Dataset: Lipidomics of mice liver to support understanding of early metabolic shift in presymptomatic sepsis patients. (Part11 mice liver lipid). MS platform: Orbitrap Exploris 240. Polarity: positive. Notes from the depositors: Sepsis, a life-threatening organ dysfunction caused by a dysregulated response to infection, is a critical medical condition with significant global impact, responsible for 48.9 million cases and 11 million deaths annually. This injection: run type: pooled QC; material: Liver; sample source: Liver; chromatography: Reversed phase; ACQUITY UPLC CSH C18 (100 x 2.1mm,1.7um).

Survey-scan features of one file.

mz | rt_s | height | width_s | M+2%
580.228 | 281 | 1.8e6 | 3 | -
582.227 | 281 | 6.3e5 | 2 | -
926.249 | 281 | 5.1e5 | 3 | -
761.209 | 284 | 2.9e6 | 7 | -
447.118 | 284 | 4.4e6 | 6 | -
778.352 | 284 | 4.2e6 | 7 | -
281.051 | 284 | 2.9e6 | 7 | -
308.026 | 284 | 2.6e6 | 6 | -
817.260 | 285 | 4.4e6 | 5 | -
297.082 | 285 | 4.2e6 | 5 | -
430.089 | 285 | 3.6e6 | 5 | -
390.112 | 285 | 3.0e6 | 5 | -
227.451 | 285 | 3.0e6 | 7 | -
827.243 | 285 | 2.3e6 | 4 | -
227.448 | 286 | 2.0e6 | 4 | -
704.212 | 290 | 2.7e6 | 15 | -
838.560 | 290 | 1.2e6 | 5 | -
557.152 | 290 | 9.4e5 | 3 | -
580.228 | 290 | 8.4e5 | 5 | -
912.196 | 291 | 1.6e6 | 4 | 58
573.126 | 291 | 1.4e6 | 3 | 35
751.619 | 291 | 9.1e5 | 5 | -
629.196 | 291 | 7.7e5 | 22 | -
376.313 | 292 | 7.4e5 | 5 | -
448.118 | 292 | 3.7e5 | 3 | -
526.431 | 292 | 3.4e5 | 8 | -
822.238 | 292 | 3.2e5 | 7 | -
788.196 | 294 | 2.0e6 | 5 | -
783.109 | 294 | 4.8e6 | 6 | 64
758.276 | 294 | 4.3e5 | 5 | -
818.238 | 295 | 1.9e6 | 6 | -
764.270 | 295 | 6.3e5 | 5 | -
767.135 | 295 | 5.4e5 | 5 | 61
764.106 | 295 | 5.0e5 | 4 | -
655.103 | 295 | 3.5e5 | 4 | -
804.226 | 295 | 1.9e6 | 5 | 69
730.245 | 295 | 7.2e5 | 11 | -
668.177 | 295 | 5.7e5 | 5 | -
707.169 | 295 | 3.3e5 | 9 | -
802.162 | 296 | 8.8e5 | 5 | 40
630.194 | 296 | 5.4e5 | 33 | -
360.363 | 297 | 5.6e5 | 75 | -
645.476 | 297 | 5.3e5 | 5 | -
727.144 | 297 | 3.8e5 | 13 | -
350.892 | 297 | 3.5e5 | 27 | -
752.547 | 298 | 3.1e5 | 3 | -
503.108 | 299 | 2.8e6 | 5 | 31
754.538 | 299 | 2.6e6 | 7 | 12
595.136 | 299 | 3.1e5 | 9 | 37
601.178 | 299 | 3.1e5 | 5 | 40
568.457 | 300 | 3.7e6 | 5 | 12
624.255 | 300 | 1.6e6 | 5 | 33
686.182 | 300 | 8.5e5 | 5 | 48
579.196 | 300 | 3.6e5 | 8 | 40
878.569 | 301 | 1.3e6 | 6 | 19
786.507 | 301 | 6.8e5 | 5 | -
878.249 | 301 | 3.1e5 | 11 | -
897.166 | 302 | 3.7e5 | 11 | 42
896.166 | 302 | 3.7e5 | 7 | -
818.243 | 303 | 1.0e6 | 5 | -
819.240 | 303 | 8.7e5 | 5 | -
596.223 | 303 | 7.2e5 | 12 | -
912.197 | 304 | 6.1e5 | 6 | 74
864.231 | 305 | 1.2e6 | 12 | 62
1000.196 | 305 | 5.1e5 | 9 | 73
850.177 | 305 | 4.2e5 | 5 | 63
469.365 | 305 | 3.4e5 | 5 | -
566.213 | 305 | 1.7e6 | 5 | 33
972.164 | 305 | 1.7e6 | 9 | 100
429.373 | 305 | 6.4e5 | 5 | 14
857.129 | 305 | 3.9e5 | 9 | 67
822.146 | 306 | 1.1e6 | 5 | 68
1028.227 | 306 | 5.3e5 | 7 | 85
852.230 | 306 | 3.7e5 | 11 | 67
772.549 | 307 | 5.6e5 | 6 | 16
590.481 | 307 | 3.1e5 | 5 | -
577.217 | 309 | 4.4e5 | 5 | 33
535.170 | 309 | 3.6e6 | 5 | 29
778.538 | 309 | 3.3e6 | 6 | -
552.197 | 309 | 1.9e6 | 6 | 27
517.160 | 309 | 5.6e5 | 5 | 29
788.544 | 311 | 7.1e5 | 5 | 13
900.559 | 311 | 4.7e5 | 5 | 25
926.249 | 311 | 2.4e6 | 5 | 73
691.138 | 314 | 4.0e5 | 5 | 25
714.214 | 315 | 2.4e6 | 5 | 57
707.112 | 315 | 1.0e6 | 5 | 52
728.230 | 315 | 6.3e5 | 6 | -
712.199 | 315 | 4.1e5 | 3 | -
738.304 | 315 | 1.6e6 | 5 | 48
802.536 | 315 | 6.4e5 | 7 | -
747.153 | 317 | 1.5e6 | 5 | 23
667.177 | 317 | 5.7e5 | 5 | -
764.270 | 317 | 4.6e5 | 4 | -
745.154 | 317 | 1.8e6 | 5 | -
788.196 | 317 | 1.7e6 | 6 | -
746.154 | 317 | 1.4e6 | 5 | -
706.211 | 317 | 4.5e5 | 15 | -
764.106 | 317 | 4.1e5 | 5 | -
829.107 | 317 | 4.0e5 | 5 | 54
616.197 | 317 | 3.9e5 | 6 | -
673.167 | 318 | 1.3e6 | 5 | 26
701.560 | 318 | 4.4e5 | 7 | -
796.207 | 319 | 4.9e5 | 6 | -
612.200 | 319 | 4.9e6 | 7 | 45
462.147 | 319 | 1.2e6 | 7 | 26
790.559 | 319 | 5.1e5 | 5 | -
830.494 | 319 | 3.8e5 | 6 | -
808.512 | 320 | 3.3e6 | 6 | 19
730.245 | 321 | 7.6e5 | 21 | 49
826.536 | 321 | 6.4e5 | 5 | 19
640.232 | 321 | 3.4e5 | 6 | -
926.250 | 322 | 1.5e6 | 7 | 83
954.241 | 323 | 1.2e6 | 5 | -
762.508 | 323 | 9.3e5 | 6 | -
876.550 | 323 | 3.2e5 | 5 | -
933.126 | 324 | 9.6e5 | 6 | 72
684.256 | 324 | 7.2e5 | 5 | -
610.183 | 324 | 3.4e5 | 7 | -
958.242 | 324 | 3.3e5 | 6 | -
940.228 | 324 | 3.9e6 | 5 | -
355.070 | 324 | 3.7e6 | 5 | 15
371.101 | 324 | 2.3e6 | 6 | 16
726.305 | 324 | 2.1e6 | 6 | 49
697.254 | 324 | 1.2e6 | 6 | -
203.086 | 324 | 1.2e6 | 5 | -
299.062 | 324 | 9.7e5 | 6 | -
578.127 | 324 | 8.4e5 | 6 | -
711.267 | 324 | 7.9e5 | 5 | -
685.259 | 324 | 6.5e5 | 5 | -
818.281 | 324 | 5.8e5 | 8 | -
819.280 | 324 | 5.5e5 | 7 | -
285.010 | 324 | 3.9e5 | 6 | -
696.257 | 324 | 3.7e5 | 6 | -
429.089 | 324 | 3.5e5 | 6 | -
389.397 | 324 | 3.4e5 | 68 | -
941.230 | 325 | 3.9e6 | 6 | 51
712.291 | 325 | 3.0e6 | 6 | 46
968.261 | 325 | 2.1e6 | 6 | 74
445.120 | 325 | 2.0e6 | 6 | 25
691.172 | 325 | 1.8e6 | 5 | 49
806.263 | 325 | 1.6e6 | 5 | -
577.126 | 325 | 1.3e6 | 6 | -
917.150 | 325 | 6.1e5 | 5 | 105
675.199 | 325 | 5.7e5 | 5 | 42
655.220 | 325 | 4.7e5 | 4 | -
938.213 | 325 | 4.5e5 | 6 | -
359.029 | 325 | 4.5e5 | 5 | -
894.997 | 325 | 3.6e5 | 8 | -
804.266 | 326 | 1.3e6 | 26 | -
971.260 | 326 | 9.5e5 | 6 | -
686.255 | 326 | 5.5e5 | 6 | -
268.979 | 326 | 5.1e5 | 6 | -
684.454 | 326 | 4.9e5 | 5 | -
704.522 | 326 | 4.9e5 | 9 | -
519.138 | 326 | 3.2e5 | 7 | -
674.165 | 326 | 5.1e5 | 6 | -
1000.267 | 327 | 6.3e5 | 7 | -
744.260 | 328 | 9.1e5 | 31 | 51
630.546 | 328 | 3.2e5 | 6 | -
834.526 | 329 | 3.1e5 | 7 | -
557.457 | 330 | 5.2e5 | 5 | -
972.164 | 331 | 8.8e5 | 6 | 90
1000.195 | 331 | 5.8e5 | 5 | 78
754.538 | 332 | 2.5e6 | 7 | 12
859.533 | 332 | 1.5e6 | 6 | 19
881.515 | 332 | 1.2e6 | 6 | 20
599.503 | 332 | 1.1e6 | 6 | 9
897.481 | 332 | 6.4e5 | 6 | 18
789.197 | 332 | 5.9e5 | 6 | -
1028.227 | 332 | 4.2e5 | 7 | 77
903.497 | 332 | 3.2e5 | 6 | -
818.241 | 332 | 4.4e6 | 5 | 61
767.136 | 332 | 4.1e6 | 6 | 56
783.110 | 332 | 3.7e6 | 5 | 61
745.154 | 332 | 2.0e6 | 5 | 65
741.195 | 332 | 1.2e6 | 6 | 53
727.143 | 332 | 5.9e5 | 5 | 46
517.903 | 333 | 7.4e5 | 5 | -
788.197 | 333 | 7.2e5 | 6 | -
896.167 | 334 | 3.1e5 | 9 | 86
788.269 | 337 | 2.0e6 | 6 | 56
738.507 | 337 | 1.9e6 | 7 | 13
926.252 | 337 | 1.2e6 | 7 | 78
768.555 | 337 | 5.0e5 | 9 | -
672.165 | 339 | 5.5e5 | 14 | 41
968.260 | 339 | 4.6e6 | 7 | 79
954.243 | 339 | 2.7e6 | 6 | 71
933.127 | 339 | 1.7e6 | 6 | 79
917.150 | 339 | 1.2e6 | 6 | 95
878.161 | 339 | 1.1e6 | 5 | 44
640.231 | 339 | 8.9e5 | 7 | 39
938.212 | 339 | 5.3e5 | 6 | -
877.160 | 340 | 1.2e6 | 6 | -
1000.267 | 340 | 4.1e5 | 7 | 101
914.522 | 340 | 4.0e5 | 8 | -
774.564 | 341 | 7.5e5 | 7 | -
625.519 | 341 | 6.4e5 | 7 | -
698.499 | 341 | 6.3e5 | 5 | -
726.531 | 341 | 3.5e5 | 5 | -
902.575 | 341 | 4.3e6 | 6 | 16
907.531 | 341 | 6.6e5 | 7 | -
754.564 | 341 | 5.8e5 | 5 | -
857.514 | 341 | 3.6e5 | 6 | -
852.555 | 342 | 3.1e6 | 7 | -
885.549 | 342 | 8.9e5 | 7 | -
575.503 | 342 | 5.6e5 | 6 | -
868.524 | 342 | 4.1e5 | 6 | -
923.497 | 342 | 3.5e5 | 7 | -
784.515 | 343 | 2.5e6 | 6 | 16
792.210 | 343 | 1.0e6 | 5 | -
812.523 | 343 | 7.9e5 | 5 | -
802.535 | 343 | 7.6e5 | 6 | -
835.534 | 343 | 6.6e5 | 5 | -
299.062 | 343 | 4.4e5 | 16 | -
429.089 | 343 | 3.6e5 | 7 | -
371.240 | 343 | 3.5e5 | 10 | -
819.282 | 343 | 3.4e5 | 20 | -
202.078 | 343 | 3.0e6 | 13 | -
832.294 | 343 | 9.6e5 | 7 | 63
818.240 | 343 | 5.6e5 | 4 | -
554.176 | 343 | 4.3e5 | 48 | -
822.147 | 343 | 3.8e5 | 7 | 88
714.214 | 344 | 3.4e6 | 7 | 50
687.121 | 344 | 4.8e5 | 7 | -
892.262 | 344 | 3.2e5 | 6 | -
864.231 | 345 | 4.3e6 | 6 | 66
878.248 | 345 | 1.2e6 | 6 | -
879.249 | 345 | 1.1e6 | 6 | -
857.129 | 345 | 1.1e6 | 5 | 61
880.248 | 345 | 1.1e6 | 5 | 25
841.153 | 345 | 5.8e5 | 5 | 97
728.230 | 345 | 5.6e5 | 8 | -
729.230 | 345 | 4.7e5 | 8 | -
801.162 | 346 | 1.4e6 | 7 | 63
752.521 | 346 | 4.1e5 | 7 | -
557.456 | 346 | 3.4e5 | 5 | -
669.156 | 347 | 1.0e6 | 9 | 52
946.223 | 347 | 3.4e5 | 6 | -
910.218 | 348 | 8.0e5 | 9 | -
707.112 | 348 | 5.4e5 | 7 | 53
700.197 | 348 | 3.5e5 | 11 | -
933.127 | 349 | 2.2e6 | 7 | 79
917.150 | 349 | 1.7e6 | 7 | 82
954.244 | 349 | 3.3e6 | 7 | 75
810.527 | 349 | 4.0e5 | 9 | -
788.269 | 350 | 1.2e6 | 7 | 64
877.160 | 350 | 1.0e6 | 7 | 65
938.212 | 350 | 5.9e5 | 5 | -
850.252 | 350 | 4.4e5 | 5 | 64
355.070 | 351 | 1.0e6 | 7 | 17
953.223 | 351 | 3.7e5 | 7 | -
926.209 | 351 | 3.2e5 | 5 | 82
647.145 | 351 | 9.1e5 | 5 | -
689.560 | 351 | 8.3e5 | 7 | -
627.284 | 351 | 6.7e5 | 5 | -
519.139 | 351 | 5.5e5 | 7 | 40
627.161 | 351 | 5.3e5 | 5 | -
653.230 | 351 | 3.4e5 | 5 | -
642.229 | 351 | 3.2e5 | 7 | -
445.120 | 352 | 2.1e6 | 7 | 30
668.263 | 352 | 1.1e6 | 6 | -
648.147 | 352 | 6.2e5 | 5 | -
627.270 | 352 | 5.3e5 | 5 | -
818.282 | 352 | 4.8e5 | 24 | -
741.195 | 353 | 6.2e5 | 7 | -
627.148 | 353 | 6.2e5 | 5 | -
806.265 | 353 | 5.5e5 | 7 | -
743.193 | 353 | 4.7e5 | 6 | -
649.143 | 353 | 4.3e5 | 6 | 26
878.575 | 353 | 1.4e6 | 7 | 20
832.294 | 353 | 7.6e5 | 6 | 69
861.550 | 353 | 3.7e5 | 8 | -
797.162 | 353 | 3.5e5 | 5 | -
792.553 | 355 | 4.9e6 | 8 | 15
818.241 | 356 | 2.0e6 | 7 | 67
776.195 | 356 | 3.2e5 | 7 | -
804.226 | 357 | 2.9e6 | 7 | 61
767.135 | 357 | 1.4e6 | 6 | 58
745.154 | 357 | 1.0e6 | 6 | 72
840.507 | 357 | 5.8e5 | 7 | 25
926.251 | 357 | 5.7e5 | 9 | 73
794.509 | 357 | 3.7e5 | 10 | -
789.198 | 357 | 3.3e5 | 5 | -
783.110 | 358 | 2.8e6 | 6 | 64
778.536 | 358 | 2.5e6 | 12 | -
577.126 | 359 | 4.6e5 | 5 | 39
698.274 | 359 | 4.2e5 | 5 | 44
1002.268 | 360 | 4.3e5 | 6 | 33
972.164 | 360 | 9.8e5 | 7 | 75
1000.195 | 361 | 4.7e5 | 6 | 71
1028.226 | 361 | 3.8e5 | 7 | -
1001.269 | 362 | 4.4e5 | 6 | -
1029.227 | 362 | 4.0e5 | 5 | 66
828.552 | 363 | 3.1e6 | 6 | -
744.261 | 363 | 1.2e6 | 7 | 53
224.128 | 363 | 9.8e5 | 78 | -
810.503 | 363 | 5.9e5 | 4 | -
723.143 | 364 | 3.1e6 | 5 | 49
730.245 | 364 | 2.9e6 | 5 | 60
856.585 | 364 | 1.5e6 | 7 | -
579.105 | 364 | 6.1e5 | 3 | -
708.170 | 364 | 4.5e5 | 3 | -
802.536 | 364 | 1.5e6 | 5 | -
563.074 | 364 | 7.4e5 | 4 | -
818.568 | 366 | 2.6e6 | 11 | -
853.164 | 367 | 3.9e6 | 7 | -
876.265 | 367 | 3.9e6 | 6 | -
835.230 | 367 | 2.9e6 | 7 | -
859.249 | 367 | 1.6e6 | 5 | -
223.064 | 368 | 2.6e6 | 7 | -
212.809 | 368 | 1.9e6 | 6 | -
857.202 | 368 | 4.7e6 | 7 | 68
864.266 | 368 | 4.1e6 | 8 | 88
212.566 | 368 | 3.9e6 | 7 | -
902.264 | 368 | 2.3e6 | 7 | -
901.262 | 368 | 2.2e6 | 9 | -
213.065 | 368 | 2.1e6 | 7 | -
212.559 | 368 | 2.1e6 | 8 | -
833.589 | 368 | 1.8e6 | 5 | -
851.390 | 369 | 4.8e6 | 8 | -
851.113 | 369 | 4.7e6 | 7 | -
429.089 | 369 | 3.9e6 | 7 | -
212.816 | 369 | 2.8e6 | 7 | -
227.022 | 369 | 2.5e6 | 7 | -
248.059 | 369 | 2.4e6 | 6 | -
281.051 | 369 | 2.0e6 | 7 | -
297.082 | 369 | 1.7e6 | 11 | -
213.315 | 369 | 1.5e6 | 8 | -
308.026 | 370 | 4.6e6 | 7 | -
225.043 | 370 | 4.1e6 | 8 | -
341.018 | 370 | 2.1e6 | 5 | -
227.451 | 370 | 1.9e6 | 7 | -
415.037 | 370 | 1.7e6 | 6 | -
896.298 | 370 | 3.8e6 | 8 | -
832.583 | 370 | 2.6e6 | 8 | -
762.507 | 371 | 1.7e6 | 7 | -
564.251 | 373 | 3.8e6 | 6 | -
565.252 | 373 | 2.3e6 | 5 | -
654.247 | 374 | 1.1e6 | 5 | -
655.247 | 374 | 8.6e5 | 5 | -
520.140 | 375 | 2.1e6 | 6 | -
519.139 | 375 | 3.7e6 | 5 | -
609.189 | 375 | 2.4e6 | 6 | 45
521.137 | 375 | 1.2e6 | 5 | -
503.108 | 375 | 9.6e5 | 7 | 42
779.232 | 375 | 9.2e5 | 26 | -
809.580 | 375 | 3.8e5 | 7 | -
656.194 | 375 | 3.6e5 | 5 | -
758.277 | 376 | 2.3e6 | 7 | -
760.275 | 376 | 1.1e6 | 7 | -
582.473 | 376 | 8.2e5 | 5 | -
751.582 | 376 | 5.0e5 | 5 | -
709.207 | 376 | 4.0e5 | 4 | -
707.169 | 377 | 4.6e6 | 7 | 55
716.230 | 377 | 1.0e6 | 7 | -
718.227 | 377 | 7.1e5 | 6 | -
655.194 | 377 | 5.2e5 | 5 | -
612.163 | 377 | 5.1e5 | 7 | -
810.530 | 377 | 5.0e5 | 5 | -
725.141 | 377 | 4.8e6 | 8 | 21
728.231 | 377 | 3.1e6 | 5 | -
563.074 | 377 | 2.3e6 | 7 | -
579.106 | 377 | 2.3e6 | 7 | 35
564.075 | 377 | 1.4e6 | 6 | -
475.004 | 377 | 1.1e6 | 5 | -
727.233 | 377 | 1.0e6 | 6 | -
717.230 | 377 | 7.8e5 | 6 | -
769.140 | 377 | 6.5e5 | 5 | -
703.294 | 377 | 5.7e5 | 4 | -
934.510 | 377 | 5.0e5 | 9 | -
637.183 | 377 | 4.5e5 | 5 | -
769.281 | 377 | 4.4e5 | 4 | -
214.918 | 378 | 3.6e5 | 15 | -
750.507 | 379 | 1.3e6 | 7 | -
990.213 | 379 | 5.6e5 | 13 | -
783.499 | 379 | 5.2e5 | 5 | -
828.553 | 379 | 4.1e5 | 6 | -
667.176 | 379 | 3.5e5 | 3 | -
927.251 | 379 | 3.5e5 | 5 | -
768.554 | 379 | 4.9e6 | 7 | 16
912.197 | 379 | 4.9e6 | 7 | 83
698.500 | 379 | 4.9e6 | 6 | 12
754.562 | 379 | 4.2e6 | 7 | -
759.278 | 379 | 1.7e6 | 7 | -
726.530 | 379 | 1.3e6 | 4 | -
820.526 | 379 | 1.3e6 | 7 | 21
866.522 | 379 | 1.2e6 | 6 | -
729.121 | 379 | 1.1e6 | 5 | 50
890.575 | 379 | 6.7e5 | 7 | -
761.275 | 379 | 5.9e5 | 8 | -
830.569 | 379 | 5.7e5 | 7 | -
872.539 | 379 | 5.5e5 | 7 | -
862.215 | 379 | 5.0e5 | 5 | -
805.053 | 379 | 4.7e5 | 4 | -
801.543 | 379 | 3.8e5 | 6 | -
855.660 | 379 | 3.4e5 | 7 | -
819.172 | 380 | 3.9e6 | 7 | 62
801.162 | 380 | 1.2e6 | 14 | -
857.129 | 380 | 9.4e5 | 12 | 88
